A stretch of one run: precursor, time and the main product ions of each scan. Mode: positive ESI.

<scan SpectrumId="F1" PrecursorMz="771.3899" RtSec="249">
<Mz>108.0404 115.0894 226.1213 229.1516 280.1620 326.2126 344.1851 345.1900 358.1764 359.1723 380.1614 396.2301 428.1825 471.2700 472.2347 492.2714 504.7611 514.7520 560.3103 574.3226 638.2393 759.3515</Mz>
<i>0.222 0.332 0.308 0.378 0.289 0.243 1.000 0.348 0.763 0.357 0.234 0.225 0.219 0.302 0.323 0.280 0.243 0.228 0.234 0.314 0.261 0.237</i>
</scan>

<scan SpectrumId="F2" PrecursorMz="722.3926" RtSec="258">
<Mz>155.0800 167.0310 200.9488 217.1339 219.8806 226.1294 229.1538 233.1035 244.1260 245.1198 275.0917 297.1632 360.1098 360.1873 442.8204 454.2508 468.2626 481.1521 646.8031 695.7900 707.3129 722.3972</Mz>
<i>0.177 0.211 0.205 0.170 0.170 0.173 0.302 0.220 0.566 0.198 0.164 0.175 0.182 0.573 0.168 0.257 0.168 0.170 0.157 0.164 0.195 1.000</i>
</scan>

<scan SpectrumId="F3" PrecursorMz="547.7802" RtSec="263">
<Mz>116.0697 136.0753 188.0679 200.1419 206.9055 218.1343 226.1188 227.1261 229.1552 245.1362 269.1259 269.1512 324.2297 370.1168 378.9924 426.6994 453.2096 470.2368 471.2274 492.2015 517.6026 524.2556</Mz>
<i>0.176 0.244 0.141 0.161 0.183 0.152 0.281 0.278 1.000 0.196 0.148 0.189 0.237 0.170 0.150 0.146 0.150 0.148 0.178 0.248 0.146 0.146</i>
</scan>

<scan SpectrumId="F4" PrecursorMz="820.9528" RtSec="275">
<Mz>147.0837 201.1185 217.1162 236.0598 244.1316 263.1374 285.1904 360.1907 361.1936 361.2398 362.1983 371.8390 415.1444 482.2007 630.8827 690.9526 699.4174 705.1175 707.8853 726.9639 817.3356 819.3804</Mz>
<i>0.102 0.097 0.094 0.099 0.109 0.111 0.105 1.000 0.361 0.116 0.204 0.095 0.099 0.102 0.097 0.095 0.100 0.099 0.095 0.180 0.095 0.095</i>
</scan>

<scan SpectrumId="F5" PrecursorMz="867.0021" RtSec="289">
<Mz>116.0729 161.1411 172.0261 197.1259 199.1799 226.1112 249.1395 301.1582 342.1744 382.0339 456.1927 471.2910 473.2730 474.2805 475.2896 535.3327 605.3198 651.3350 665.9720 698.5577 753.2320 823.2076</Mz>
<i>0.117 0.121 0.119 0.130 0.121 0.125 0.123 0.140 0.117 0.121 0.134 0.138 1.000 0.149 0.192 0.117 0.117 0.117 0.130 0.134 0.125 0.136</i>
</scan>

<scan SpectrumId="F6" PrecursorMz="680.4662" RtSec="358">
<Mz>115.0369 148.0350 159.0890 176.0601 205.0446 217.0368 228.1792 312.0855 342.8414 388.8807 412.2852 414.0105 426.4475 449.9951 468.0011 502.2577 507.1121 514.8502 588.8115 644.6826 678.3598 680.4587</Mz>
<i>0.360 0.347 0.415 0.360 0.524 0.340 0.381 0.360 0.367 0.354 0.340 0.483 0.360 0.340 0.360 0.326 0.395 0.340 0.360 0.374 0.360 1.000</i>
</scan>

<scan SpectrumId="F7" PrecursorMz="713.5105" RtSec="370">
<Mz>92.9074 114.0522 119.0828 135.0037 181.0946 260.0230 263.2578 281.0733 282.1809 282.2797 283.2878 284.2866 297.2919 298.3001 299.2141 299.3061 300.3076 301.3153 332.0083 437.1945 438.1958 516.1426</Mz>
<i>0.029 0.030 0.025 0.029 0.024 0.025 0.026 0.026 0.029 0.236 0.068 0.026 0.055 0.025 0.026 1.000 0.267 0.037 0.027 0.054 0.032 0.026</i>
</scan>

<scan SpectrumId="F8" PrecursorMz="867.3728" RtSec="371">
<Mz>437.1933 453.1671 454.1714 455.1680 456.1665</Mz>
<i>0.047 1.000 0.227 0.105 0.021</i>
</scan>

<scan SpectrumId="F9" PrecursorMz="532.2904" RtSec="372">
<Mz>107.0879 111.0531 119.0872 133.9086 149.0213 153.0990 231.0835 243.2394 263.1220 271.0031 281.1396 323.9938 365.1611 365.6855 368.8895 425.7181 436.4739 437.1928 438.2010 438.2823 439.1992 460.1736</Mz>
<i>0.063 0.056 0.195 0.065 0.071 0.070 0.060 0.057 0.059 0.078 0.066 0.062 0.055 0.058 0.073 0.070 0.057 1.000 0.570 0.055 0.361 0.069</i>
</scan>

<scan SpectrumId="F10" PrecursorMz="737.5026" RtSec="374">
<Mz>101.9565 117.0995 183.0578 233.0640 292.9641 297.3493 323.3039 324.3245 370.2499 437.1218 437.1923 437.2349 437.2756 438.1116 438.1956 455.2018 533.9929 535.2661 550.4905 568.3191 575.1400 737.5027</Mz>
<i>0.142 0.125 0.112 0.116 0.110 0.133 0.353 0.120 0.116 0.138 0.725 0.125 0.127 0.146 0.303 0.172 0.110 0.166 0.120 0.127 0.110 1.000</i>
</scan>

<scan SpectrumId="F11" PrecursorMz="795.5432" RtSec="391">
<Mz>131.0029 133.0908 151.0054 177.1380 208.0789 231.0862 233.1761 299.8291 323.1602 331.9386 356.9901 434.1961 437.0715 451.0839 453.8663 461.8503 515.9425 605.9236 628.2186 790.6182 792.6373 795.5455</Mz>
<i>0.107 0.136 0.090 0.091 0.093 0.083 0.112 0.100 0.090 0.091 0.097 0.102 0.083 0.097 0.116 0.091 0.084 0.084 0.091 0.090 0.095 1.000</i>
</scan>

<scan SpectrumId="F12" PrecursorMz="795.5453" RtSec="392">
<Mz>158.9037 175.1251 209.1413 324.1653 348.1551 357.2119 440.9828 462.8892 472.9515 491.0322 550.7700 552.8948 560.9968 586.3737 615.9622 645.0264 703.1390 706.5959 738.4039 743.0074 752.7604 795.5430</Mz>
<i>0.110 0.116 0.112 0.094 0.090 0.100 0.090 0.092 0.090 0.086 0.080 0.110 0.098 0.084 0.118 0.098 0.094 0.094 0.082 0.092 0.126 1.000</i>
</scan>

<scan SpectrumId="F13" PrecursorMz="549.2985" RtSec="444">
<Mz>104.9899 132.1020 149.0167 169.9503 176.0563 212.8149 215.0944 233.1172 235.1419 237.0204 244.1304 279.0540 336.0413 367.9439 369.0238 378.3270 379.1698 380.1743 380.9415 381.1823 539.2899 549.2969</Mz>
<i>0.167 0.059 0.063 0.072 0.075 0.103 0.087 0.096 0.075 0.059 0.087 0.071 0.065 0.091 0.103 0.060 1.000 0.453 0.058 0.063 0.065 0.065</i>
</scan>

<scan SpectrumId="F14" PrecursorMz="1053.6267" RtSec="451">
<Mz>162.0490 175.0330 189.0118 319.2200 379.1731 381.1694 416.2426 510.0445 528.3207 549.3043 549.3582 550.3041 551.2274 561.2936 562.3011 590.1586 721.2397 795.1469 800.1100 831.0262 885.5132 997.2273</Mz>
<i>0.103 0.180 0.090 0.090 0.111 0.092 0.119 0.103 0.115 1.000 0.134 0.364 0.103 0.096 0.130 0.111 0.098 0.115 0.096 0.103 0.092 0.117</i>
</scan>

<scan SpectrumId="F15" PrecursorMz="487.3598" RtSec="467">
<Mz>140.1045 151.0079 175.0961 209.1154 230.9019 246.1154 261.2387 265.0244 281.0092 291.1768 297.0680 310.3007 311.3170 331.2473 335.8800 337.1344 343.0146 346.1882 371.1682 384.0818 405.1798 487.3609</Mz>
<i>0.153 0.193 0.122 0.136 0.134 0.122 0.112 0.117 0.110 0.134 0.143 0.100 0.155 0.148 0.107 0.153 0.162 0.136 0.105 0.103 0.117 1.000</i>
</scan>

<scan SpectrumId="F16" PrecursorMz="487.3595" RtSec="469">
<Mz>119.0848 124.1198 159.0993 162.0491 169.9526 173.0741 176.0340 203.1025 212.0986 218.0135 245.0969 265.0409 318.9610 330.8570 401.1647 413.3036 416.0766 418.3911 427.2057 466.0300 481.1319 487.3605</Mz>
<i>0.068 0.134 0.098 0.098 0.098 0.080 0.082 0.080 0.068 0.071 0.071 0.068 0.089 0.079 0.079 0.068 0.077 0.100 0.137 0.086 0.071 1.000</i>
</scan>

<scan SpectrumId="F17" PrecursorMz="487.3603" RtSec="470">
<Mz>80.9469 131.0009 132.1045 136.0520 141.0216 176.0723 187.9015 188.1413 208.9722 237.1457 248.9245 275.0336 280.1142 314.7998 328.1870 336.1322 340.2266 349.3103 376.1915 402.9869 485.3864 487.3614</Mz>
<i>0.076 0.122 0.093 0.088 0.086 0.084 0.078 0.066 0.086 0.066 0.071 0.071 0.076 0.071 0.084 0.101 0.084 0.068 0.093 0.089 0.098 1.000</i>
</scan>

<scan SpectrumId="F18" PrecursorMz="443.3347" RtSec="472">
<Mz>102.0969 110.1101 132.1018 139.0827 159.0865 161.0078 181.1234 182.1281 184.1673 190.9543 197.0288 254.9630 284.1904 284.2709 299.2681 306.9931 312.9218 329.1302 340.3135 378.2018 441.3105 443.3320</Mz>
<i>0.086 0.138 0.081 0.112 0.111 0.104 0.102 0.074 0.074 0.066 0.090 0.085 0.074 0.064 0.083 0.106 0.059 0.100 0.067 0.106 0.086 1.000</i>
</scan>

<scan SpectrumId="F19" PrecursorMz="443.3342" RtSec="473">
<Mz>124.0664 132.9852 158.1001 163.1438 164.9279 175.1038 177.0135 181.1287 211.0601 223.0908 227.1442 232.8906 237.0194 279.1559 297.2560 322.3456 371.9916 401.1042 405.1794 421.2292 429.3875 443.3336</Mz>
<i>0.072 0.066 0.084 0.076 0.061 0.066 0.096 0.119 0.086 0.084 0.062 0.069 0.066 0.062 0.108 0.090 0.065 0.062 0.080 0.092 0.072 1.000</i>
</scan>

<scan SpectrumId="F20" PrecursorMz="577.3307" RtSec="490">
<Mz>104.9901 125.1452 149.0176 215.0967 233.1126 234.1159 252.1369 305.1437 331.1321 337.9605 357.1636 377.7545 379.1697 379.8167 380.1754 407.2024 408.2028 489.1010 519.2723 534.2690 575.4171 577.3293</Mz>
<i>0.113 0.072 0.142 0.104 0.117 0.122 0.074 0.073 0.082 0.081 0.073 0.076 1.000 0.078 0.281 0.551 0.123 0.077 0.076 0.091 0.160 0.136</i>
</scan>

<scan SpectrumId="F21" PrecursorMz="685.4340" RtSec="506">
<Mz>84.9018 107.9700 123.1206 133.0862 142.9470 176.0686 217.0721 242.0036 246.9612 274.8418 324.1079 350.2315 353.2635 354.2679 355.2773 357.2756 499.2774 514.4580 552.4086 589.4052 643.2048 685.4349</Mz>
<i>0.069 0.103 0.063 0.067 0.078 0.072 0.068 0.071 0.077 0.076 0.072 0.083 1.000 0.226 0.149 0.064 0.088 0.068 0.076 0.098 0.066 0.685</i>
</scan>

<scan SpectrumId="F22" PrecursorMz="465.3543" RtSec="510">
<Mz>113.0457 176.0662 177.0852 184.9859 240.2626 248.8550 282.1234 308.2486 310.1607 321.1479 331.9641 347.2988 353.1815 353.2285 355.0735 368.3483 368.4082 373.4428 378.3183 389.1790 463.2823 465.3548</Mz>
<i>0.054 0.059 0.054 0.056 0.051 0.056 0.052 0.060 0.051 0.053 0.056 0.059 0.057 0.203 0.049 0.120 0.050 0.070 0.049 0.048 0.054 1.000</i>
</scan>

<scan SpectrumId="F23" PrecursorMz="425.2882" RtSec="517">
<Mz>84.0797 95.0899 96.0841 97.1039 98.9817 129.1015 132.1066 139.1087 162.0454 171.1416 176.0710 178.1265 185.1321 212.8898 213.0029 245.0098 252.1210 282.9491 299.2594 301.1201 327.2903 425.2889</Mz>
<i>0.025 0.050 0.026 0.026 0.030 0.025 0.028 0.027 0.026 0.043 0.025 0.026 0.025 0.028 0.027 0.025 0.026 0.027 0.056 0.042 0.052 1.000</i>
</scan>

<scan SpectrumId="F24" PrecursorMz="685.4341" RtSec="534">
<Mz>129.1031 153.0078 204.0553 219.1065 237.2249 283.1260 295.0192 313.2034 346.3250 371.1597 390.2463 399.2077 413.2870 492.4603 496.2693 499.8639 547.4892 611.3920 673.9343 683.1517 683.2504 685.4355</Mz>
<i>0.041 0.047 0.043 0.046 0.053 0.075 0.041 0.045 0.044 0.047 0.048 0.046 0.052 0.056 0.055 0.052 0.047 0.045 0.043 0.054 0.043 1.000</i>
</scan>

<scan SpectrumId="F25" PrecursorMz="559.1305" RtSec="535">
<Mz>108.0878 136.1213 153.1283 184.8885 188.1055 199.1750 202.0667 225.0731 282.0533 285.0022 290.9496 296.1265 300.0632 357.0710 358.0689 367.0891 375.1003 398.3225 400.9931 445.7755 556.7671 559.1318</Mz>
<i>0.106 0.139 0.106 0.146 0.144 0.150 0.130 0.108 0.106 0.124 0.108 0.144 0.113 0.203 0.111 0.126 0.117 0.119 0.130 0.135 0.113 1.000</i>
</scan>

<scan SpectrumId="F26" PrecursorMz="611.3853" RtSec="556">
<Mz>87.0440 118.0929 120.9836 157.1167 175.1116 190.8992 203.1294 229.1228 229.1469 290.9355 355.2939 371.2518 372.1678 372.9429 402.7180 437.3161 487.3268 554.4233 558.9072 608.9113 609.4461 611.3852</Mz>
<i>0.117 0.130 0.144 0.169 0.139 0.133 0.171 0.119 0.135 0.119 0.137 0.117 0.119 0.117 0.128 0.119 0.128 0.124 0.142 0.119 0.117 1.000</i>
</scan>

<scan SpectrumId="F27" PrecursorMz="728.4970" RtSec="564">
<Mz>85.0977 87.0434 113.1364 117.0942 166.0895 175.1335 186.1268 195.0053 233.1847 244.1677 370.2756 591.5273 684.8348 685.4348 686.4397 687.4410 687.5537 688.4439 703.4465 704.4476 726.4611 728.4951</Mz>
<i>0.024 0.024 0.024 0.032 0.026 0.027 0.041 0.024 0.029 0.031 0.024 0.032 0.023 1.000 0.555 0.202 0.031 0.029 0.024 0.034 0.023 0.038</i>
</scan>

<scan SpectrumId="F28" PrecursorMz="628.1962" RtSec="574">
<Mz>88.0406 111.0091 149.0491 175.1489 184.8968 189.1431 205.1303 223.0635 241.0461 248.1250 269.9829 270.0972 283.0426 285.0082 297.0803 300.1117 301.0561 329.7766 355.0698 371.0990 430.0916 624.6099</Mz>
<i>0.197 0.223 0.167 0.179 0.182 0.185 0.173 0.325 0.179 0.179 0.179 0.173 0.214 0.387 0.185 0.176 0.191 0.173 1.000 0.560 0.170 0.185</i>
</scan>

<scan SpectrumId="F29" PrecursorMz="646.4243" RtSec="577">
<Mz>155.8608 185.0936 205.0840 219.1061 234.1468 235.1577 239.0926 280.1474 283.1172 323.1524 328.2180 336.9695 367.2255 403.2069 439.1344 534.3098 535.3079 583.4492 586.4032 587.4139 632.6396 646.4291</Mz>
<i>0.142 0.138 0.252 0.135 0.240 0.133 0.142 0.224 0.233 0.177 0.149 0.138 0.156 0.212 0.142 0.212 0.133 0.210 0.308 0.177 0.140 1.000</i>
</scan>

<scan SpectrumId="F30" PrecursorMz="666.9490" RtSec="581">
<Mz>87.0439 117.0900 145.0869 146.1112 153.1283 200.1249 203.1281 229.1412 233.1810 235.1564 319.2124 341.1871 384.7382 495.2604 496.2637 551.3287 607.3904 608.3869 663.4568 664.4554 665.4238 666.9473</Mz>
<i>0.753 0.494 1.000 0.313 0.370 0.350 0.514 0.609 0.337 0.300 0.362 0.444 0.313 0.444 0.399 0.465 0.333 0.683 0.519 0.387 0.519 0.296</i>
</scan>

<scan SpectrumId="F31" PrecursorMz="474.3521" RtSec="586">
<Mz>86.0965 101.0491 125.0582 126.0605 140.9621 153.0534 155.0752 158.0951 162.1297 242.1951 250.1080 272.1995 351.2845 360.2046 360.3103 362.2279 418.3740 419.2863 427.2769 471.3320 472.3264 474.3532</Mz>
<i>0.116 0.091 0.151 0.108 0.086 0.146 0.091 0.110 0.084 0.076 0.092 0.096 0.100 0.083 0.076 0.414 0.091 0.086 0.080 0.148 0.088 1.000</i>
</scan>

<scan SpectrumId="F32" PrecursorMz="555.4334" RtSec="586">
<Mz>121.1012 162.0462 162.1329 163.1286 190.1228 197.0818 206.1180 218.1203 236.1277 252.1225 254.1387 268.9871 290.1022 303.1600 386.2429 391.2786 392.2819 448.2531 498.3488 500.3650 552.3868 552.6182</Mz>
<i>0.144 0.201 0.158 0.169 0.262 0.176 0.302 0.158 1.000 0.194 0.436 0.183 0.172 0.278 0.169 0.765 0.264 0.183 0.208 0.158 0.169 0.169</i>
</scan>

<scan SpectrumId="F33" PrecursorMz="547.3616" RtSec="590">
<Mz>81.1062 119.0871 147.9604 153.1213 157.0838 158.1181 171.0118 172.0063 177.0485 251.0051 258.9438 301.1411 303.1477 343.2216 353.2336 380.8055 381.2535 389.3485 413.2653 414.2646 545.3669 545.4794</Mz>
<i>0.126 0.093 0.095 0.098 1.000 0.100 0.103 0.089 0.113 0.105 0.090 0.174 0.127 0.101 0.093 0.113 0.113 0.089 0.494 0.113 0.196 0.093</i>
</scan>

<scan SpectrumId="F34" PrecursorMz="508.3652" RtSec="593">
<Mz>93.1298 118.0884 121.0301 127.0114 140.0437 149.0230 150.0329 151.0254 162.0469 167.0359 239.0815 252.8891 254.2629 343.1445 362.3144 367.2350 371.1616 421.2227 479.1291 505.2919 505.3335 506.3209</Mz>
<i>0.087 0.326 0.069 0.084 0.094 1.000 0.092 0.076 0.087 0.097 0.086 0.099 0.064 0.067 0.067 0.064 0.066 0.064 0.086 0.084 0.168 0.136</i>
</scan>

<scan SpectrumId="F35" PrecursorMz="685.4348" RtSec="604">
<Mz>87.0429 115.0368 133.0827 171.1334 184.8883 190.9047 200.1298 215.1403 232.7723 263.1375 285.1429 359.2092 381.2636 409.2671 429.2845 452.2832 457.2885 489.6712 547.6200 682.4526 683.4406 685.4319</Mz>
<i>0.237 0.114 0.099 0.110 0.119 0.137 0.130 0.101 0.103 0.143 0.114 0.105 0.204 0.110 0.107 0.114 0.112 0.103 0.107 0.109 0.101 1.000</i>
</scan>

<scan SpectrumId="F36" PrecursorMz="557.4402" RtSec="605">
<Mz>81.0684 123.1163 133.1068 140.0692 161.1291 184.8891 185.8873 191.9033 201.1073 204.9878 213.1216 221.0766 231.0953 269.2971 284.2644 299.3096 449.2660 515.3151 525.9927 554.8596 555.4258 557.4382</Mz>
<i>0.060 0.050 0.044 0.045 0.047 0.052 0.053 0.049 0.048 0.047 0.050 0.049 0.049 0.044 0.047 0.051 0.051 0.073 0.049 0.059 0.075 1.000</i>
</scan>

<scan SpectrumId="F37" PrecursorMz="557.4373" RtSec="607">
<Mz>86.0984 95.0869 133.0838 153.1283 168.0477 188.0672 195.1166 199.1413 204.0723 213.0896 223.1266 337.1526 381.8953 383.1434 457.2861 485.3439 541.3167 554.3445 554.8501 555.1873 555.8667 557.4354</Mz>
<i>0.164 0.117 0.149 0.110 0.176 0.144 0.124 0.128 0.110 0.108 0.124 0.124 0.119 0.126 0.149 0.128 0.115 0.133 0.113 0.110 0.113 1.000</i>
</scan>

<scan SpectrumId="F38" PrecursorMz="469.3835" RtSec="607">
<Mz>123.0500 132.1041 132.9921 175.0382 184.8821 198.9562 202.8473 229.9694 286.0468 305.1673 314.1539 355.0808 363.8852 424.4507 427.2649 431.2971 454.3449 466.4328 467.2661 467.3219 467.5626 469.3851</Mz>
<i>0.041 0.047 0.070 0.037 0.052 0.044 0.046 0.046 0.036 0.040 0.041 0.041 0.058 0.035 0.044 0.038 0.067 0.072 0.038 0.049 0.038 1.000</i>
</scan>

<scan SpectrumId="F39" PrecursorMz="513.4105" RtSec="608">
<Mz>86.1002 101.0630 124.1107 142.9373 157.0968 163.1133 200.9799 224.1133 256.2660 258.9556 262.8666 283.2592 287.2312 310.8292 354.7021 387.2083 469.3118 471.2920 483.3615 496.3003 510.4028 513.4122</Mz>
<i>0.053 0.042 0.031 0.036 0.036 0.036 0.041 0.053 0.033 0.034 0.037 0.078 0.031 0.036 0.031 0.031 0.040 0.034 0.036 0.034 0.034 1.000</i>
</scan>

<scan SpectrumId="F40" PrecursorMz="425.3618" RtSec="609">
<Mz>84.0928 95.0856 108.0595 117.0141 148.0335 166.1268 184.8896 268.0769 285.1349 295.0791 305.2770 314.3639 318.0473 321.1606 327.2886 371.1628 381.1950 385.8902 408.2373 414.7579 425.3639</Mz>
<i>0.030 0.018 0.024 0.049 0.045 0.042 0.030 0.036 0.034 0.044 0.022 0.030 0.028 0.034 0.027 0.024 0.032 0.037 0.021 0.024 1.000</i>
</scan>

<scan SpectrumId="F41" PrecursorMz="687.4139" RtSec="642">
<Mz>132.1044 158.9740 161.0183 164.0126 186.1207 195.0947 229.1416 288.8549 290.8212 467.2117 483.3760 522.3116 523.4698 524.4877 548.9993 621.0305 643.4429 675.0919 684.4354 685.4323 685.5269 687.4163</Mz>
<i>0.126 0.161 0.124 0.152 0.147 0.126 0.129 0.124 0.124 0.124 0.138 0.124 0.136 0.159 0.149 0.143 0.122 0.133 0.149 0.230 0.122 1.000</i>
</scan>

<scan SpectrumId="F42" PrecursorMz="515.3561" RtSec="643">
<Mz>148.0305 158.9602 162.9945 185.9012 186.9027 204.0699 212.1191 242.8491 283.2594 289.1896 297.1542 338.9992 340.9088 345.0691 345.1245 395.3295 432.2317 469.3167 471.2994 512.3196 513.4097 515.3534</Mz>
<i>0.141 0.113 0.115 0.109 0.113 0.101 0.099 0.109 0.127 0.101 0.139 0.103 0.109 0.099 0.109 0.099 0.121 0.123 0.115 0.107 0.185 1.000</i>
</scan>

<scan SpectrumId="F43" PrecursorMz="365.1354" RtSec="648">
<Mz>90.9756 96.0872 105.0316 158.0216 183.1863 184.8872 185.8859 196.1078 212.2069 255.1328 338.9778 349.3180 363.1588</Mz>
<i>0.904 0.740 0.945 0.712 1.000 0.562 0.877 0.603 0.356 0.712 0.438 0.493 0.753</i>
</scan>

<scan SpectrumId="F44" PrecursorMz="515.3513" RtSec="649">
<Mz>80.9481 107.9675 125.0822 160.0426 171.9008 176.0670 184.8943 205.9842 247.0226 255.0604 269.8835 304.9716 343.7055 346.9637 371.1664 374.1598 415.0976 469.3119 513.2255 513.3276 513.4254 515.3492</Mz>
<i>0.113 0.113 0.118 0.109 0.126 0.102 0.118 0.129 0.098 0.096 0.163 0.118 0.135 0.133 0.129 0.098 0.126 0.115 0.137 0.155 0.133 1.000</i>
</scan>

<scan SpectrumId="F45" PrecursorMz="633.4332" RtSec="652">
<Mz>123.1119 133.0863 169.1578 176.0648 194.0325 195.1195 204.0611 218.9155 242.2821 247.9746 362.2643 371.1492 391.1936 409.1874 490.2838 499.2155 521.3068 608.0447 631.3320 631.3978 631.4517 633.4294</Mz>
<i>0.387 0.457 0.335 0.555 0.341 0.376 0.393 0.330 0.572 0.335 0.399 0.353 0.330 0.341 0.353 0.358 0.625 0.370 0.324 0.971 0.364 1.000</i>
</scan>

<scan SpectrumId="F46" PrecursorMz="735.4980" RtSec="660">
<Mz>162.0587 191.1739 206.1446 221.0891 226.9434 239.0893 247.1139 248.1776 257.0652 312.1729 363.2631 395.7747 410.2568 413.2216 430.3392 530.8494 560.9533 592.5212 598.8723 623.3788 732.8860 733.4778</Mz>
<i>0.325 0.294 0.345 0.500 0.294 0.459 0.325 0.381 0.294 0.289 0.320 0.325 0.289 0.345 0.289 0.361 0.304 0.320 0.284 0.505 0.289 1.000</i>
</scan>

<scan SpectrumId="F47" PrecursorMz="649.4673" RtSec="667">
<Mz>158.9593 176.0640 217.1248 226.9176 226.9692 230.0741 258.1482 304.1519 305.1558 349.2402 374.9323 380.0189 475.3555 535.3273 537.3353 587.4357 610.0045 633.2834 646.9688 647.4435 647.9298 649.4653</Mz>
<i>0.094 0.149 0.104 0.099 0.091 0.088 0.085 0.111 0.087 0.099 0.096 0.113 0.098 0.149 0.096 0.101 0.091 0.096 0.093 0.514 0.146 1.000</i>
</scan>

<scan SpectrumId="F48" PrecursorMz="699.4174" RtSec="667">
<Mz>90.9785 175.0336 203.1251 234.1706 276.7643 294.9417 295.1962 343.2331 351.2268 361.0066 371.2499 410.8310 430.9191 497.8500 510.2437 533.3422 573.0030 603.4084 608.4045 626.9062 663.3835 699.4183</Mz>
<i>0.097 0.081 0.092 0.081 0.094 0.082 0.086 0.121 0.104 0.088 0.088 0.097 0.103 0.092 0.094 0.081 0.092 0.097 0.083 0.098 0.119 1.000</i>
</scan>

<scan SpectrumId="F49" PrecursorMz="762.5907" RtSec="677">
<Mz>87.0479 117.0958 132.0982 137.1050 200.1201 211.0646 216.9241 226.9512 241.7362 244.1623 273.6946 287.0718 325.8696 400.2596 412.0458 423.1889 430.6728 483.3871 604.4497 650.4488 650.4885 762.5842</Mz>
<i>0.301 0.153 0.155 0.176 0.181 0.163 0.137 0.140 0.148 0.205 0.155 0.153 0.140 0.140 0.142 0.166 0.158 0.153 0.168 0.174 0.293 1.000</i>
</scan>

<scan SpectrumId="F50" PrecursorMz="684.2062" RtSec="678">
<Mz>147.0670 149.0457 150.0450 167.0602 221.0832 225.0437 239.0965 240.0964 281.0531 299.0640 341.0196 342.0181 355.0710 356.0713 357.0683 359.0296 360.0327 361.0253 400.9834 429.0904 430.0921 431.0938</Mz>
<i>0.153 0.294 0.106 0.130 0.408 0.384 0.523 0.121 0.151 0.287 0.220 0.122 0.855 0.282 0.142 1.000 0.294 0.247 0.105 0.664 0.266 0.113</i>
</scan>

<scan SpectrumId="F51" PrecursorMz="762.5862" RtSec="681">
<Mz>88.0484 117.0908 186.1232 194.9974 231.1559 255.1570 255.9356 279.0766 334.1264 344.1866 418.2527 448.3524 463.0391 492.3327 553.4654 605.6500 606.4625 624.3386 650.4536 651.4703 760.4974 762.5859</Mz>
<i>0.168 0.260 0.193 0.163 0.188 0.150 0.171 0.168 0.145 0.155 0.247 0.160 0.148 0.204 0.142 0.168 0.150 0.158 0.374 0.288 0.145 1.000</i>
</scan>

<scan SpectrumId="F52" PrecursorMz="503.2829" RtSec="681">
<Mz>120.9860 142.9376 176.0656 184.8913 193.0452 217.1454 228.9759 242.9417 252.8726 275.1123 297.1607 312.1947 335.9931 382.4125 437.2422 444.1823 457.2718 500.1932 500.5623 501.3158 501.3507 503.2798</Mz>
<i>0.100 0.102 0.104 0.120 0.126 0.140 0.117 0.122 0.109 0.093 0.146 0.117 0.126 0.102 0.106 0.140 0.173 0.106 0.131 0.137 0.271 1.000</i>
</scan>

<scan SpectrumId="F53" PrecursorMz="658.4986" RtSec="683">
<Mz>200.1237 200.9507 218.1094 219.1647 225.0707 234.1842 237.1536 289.9560 322.9341 337.2137 354.2898 356.0281 356.0768 401.2546 434.2983 478.3127 544.3562 545.3710 572.1238 642.2050 656.4800 658.4944</Mz>
<i>0.156 0.128 0.141 0.113 0.132 0.122 0.128 0.160 0.124 0.134 0.115 0.115 0.128 0.122 0.145 0.147 0.254 0.179 0.188 0.115 0.540 1.000</i>
</scan>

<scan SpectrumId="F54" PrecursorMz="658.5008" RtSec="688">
<Mz>101.0569 175.0316 176.0625 188.0369 200.1127 247.2045 275.1281 416.2415 419.2523 426.1103 462.2811 463.1919 496.3270 546.3792 547.3872 583.3580 600.4251 638.1367 654.9280 655.4673 656.4868 658.5004</Mz>
<i>0.059 0.062 0.091 0.061 0.053 0.056 0.049 0.064 0.071 0.055 0.052 0.052 0.051 0.096 0.129 0.057 0.056 0.055 0.058 0.065 0.051 1.000</i>
</scan>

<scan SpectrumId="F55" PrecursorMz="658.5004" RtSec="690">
<Mz>87.0436 162.0457 218.0866 218.9162 226.9508 227.0845 243.9619 273.9724 329.1557 371.7849 372.1569 434.2423 485.3527 491.3007 508.8507 544.3505 546.3779 547.3779 601.4285 649.6541 656.4721 658.5004</Mz>
<i>0.060 0.051 0.054 0.057 0.078 0.049 0.047 0.048 0.056 0.054 0.056 0.072 0.050 0.051 0.055 0.085 0.187 0.089 0.062 0.047 0.126 1.000</i>
</scan>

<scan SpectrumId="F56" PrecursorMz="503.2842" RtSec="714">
<Mz>85.0305 120.0068 162.0480 163.0001 176.0659 177.0649 183.0613 184.8895 200.0579 201.0799 218.1054 341.2110 357.1873 366.9730 370.1597 411.2790 418.2709 438.2050 457.2797 501.2854 501.3477 503.2843</Mz>
<i>0.161 0.158 0.364 0.113 0.111 0.145 0.170 0.276 0.140 0.122 0.165 0.158 0.152 0.120 0.136 0.120 0.124 0.129 0.156 0.145 0.118 1.000</i>
</scan>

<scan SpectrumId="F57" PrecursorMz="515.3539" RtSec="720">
<Mz>97.0294 107.9658 158.9696 173.0817 175.0356 176.0673 191.0506 197.9705 267.2751 276.9551 277.2861 293.9446 307.7880 381.3013 384.9473 469.2967 473.3708 489.7159 513.3360 513.3765 513.4441 515.3572</Mz>
<i>0.095 0.106 0.117 0.115 0.112 0.270 0.086 0.091 0.149 0.093 0.099 0.095 0.123 0.089 0.091 0.095 0.138 0.104 0.086 0.087 0.119 1.000</i>
</scan>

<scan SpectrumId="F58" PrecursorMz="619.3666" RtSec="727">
<Mz>120.9879 133.0882 171.1879 175.1299 203.1812 210.0935 244.0236 249.2183 251.1615 315.1195 451.3067 480.9385 487.3070 494.9859 553.4452 561.0379 573.3597 574.1995 574.4025 616.5752 617.6246 619.3669</Mz>
<i>0.117 0.124 0.124 0.133 0.128 0.161 0.119 0.145 0.124 0.130 0.121 0.121 0.117 0.117 0.121 0.126 0.124 0.117 0.119 0.266 0.119 1.000</i>
</scan>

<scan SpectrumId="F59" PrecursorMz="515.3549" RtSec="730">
<Mz>89.0581 139.0709 160.0357 162.0589 174.0191 175.0118 176.0649 225.1115 226.9519 232.0571 242.9444 257.2663 301.0556 336.9371 399.3306 429.2723 445.0997 446.9932 470.3153 471.3226 513.4202 515.3543</Mz>
<i>0.123 0.123 0.123 0.120 0.113 0.109 0.278 0.127 0.120 0.120 0.144 0.132 0.113 0.146 0.130 0.134 0.134 0.120 0.113 0.116 0.127 1.000</i>
</scan>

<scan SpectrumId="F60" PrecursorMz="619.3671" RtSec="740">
<Mz>129.0562 137.0674 162.0470 168.9128 176.0661 184.8876 230.9844 256.9200 276.8734 315.9830 371.1121 434.2931 467.1992 487.0202 505.4324 573.3790 578.4598 594.3889 602.4907 617.3965 617.4703 619.3616</Mz>
<i>0.143 0.132 0.141 0.119 0.130 0.145 0.106 0.104 0.119 0.104 0.143 0.108 0.115 0.106 0.108 0.108 0.115 0.152 0.121 0.115 0.159 1.000</i>
</scan>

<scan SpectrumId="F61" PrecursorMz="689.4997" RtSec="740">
<Mz>148.9804 202.8934 206.8971 226.9522 261.1432 287.1922 315.1919 326.2025 333.1870 351.9500 387.9460 414.1902 442.9946 466.2715 517.1960 523.4731 578.3641 607.0813 619.3832 686.4427 686.9577 689.4990</Mz>
<i>0.140 0.170 0.140 0.151 0.157 0.151 0.181 0.148 0.146 0.148 0.146 0.170 0.146 0.143 0.135 0.143 0.203 0.137 0.143 0.289 0.137 1.000</i>
</scan>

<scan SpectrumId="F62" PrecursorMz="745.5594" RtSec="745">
<Mz>158.9625 172.0271 186.1316 186.9924 195.0032 215.1292 216.9240 218.9246 226.9492 252.8762 259.0621 263.1480 317.9857 371.1689 448.8162 486.8001 521.3900 522.2892 581.2880 633.4265 743.4857 745.5594</Mz>
<i>0.134 0.076 0.122 0.077 0.077 0.080 0.128 0.089 0.235 0.077 0.111 0.085 0.085 0.080 0.120 0.076 0.088 0.091 0.092 0.195 0.094 1.000</i>
</scan>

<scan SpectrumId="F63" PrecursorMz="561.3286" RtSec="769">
<Mz>104.9982 173.0146 185.1273 196.9936 236.9902 312.0450 315.9586 367.3042 387.2224 457.2801 458.2794 484.4183 501.4543 505.3436 515.3215 535.9445 557.4360 558.0792 559.3819 559.4395 559.5181 561.3256</Mz>
<i>0.104 0.113 0.117 0.117 0.140 0.153 0.106 0.111 0.134 0.128 0.115 0.109 0.115 0.113 0.174 0.136 0.109 0.109 0.740 0.132 0.272 1.000</i>
</scan>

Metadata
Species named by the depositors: Homo sapiens
Acquired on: maXis
Study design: Clinical bacterial isolates from cystic fibrosis patients were grown on Todd Hewitt agar and profiled by LC-MS. Runs include isolates of several species plus blanks and mixed controls.
Preparation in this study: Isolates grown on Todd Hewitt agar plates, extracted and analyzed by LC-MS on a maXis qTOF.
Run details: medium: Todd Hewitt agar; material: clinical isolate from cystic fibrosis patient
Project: CF Strains Todd Hewitt Agar
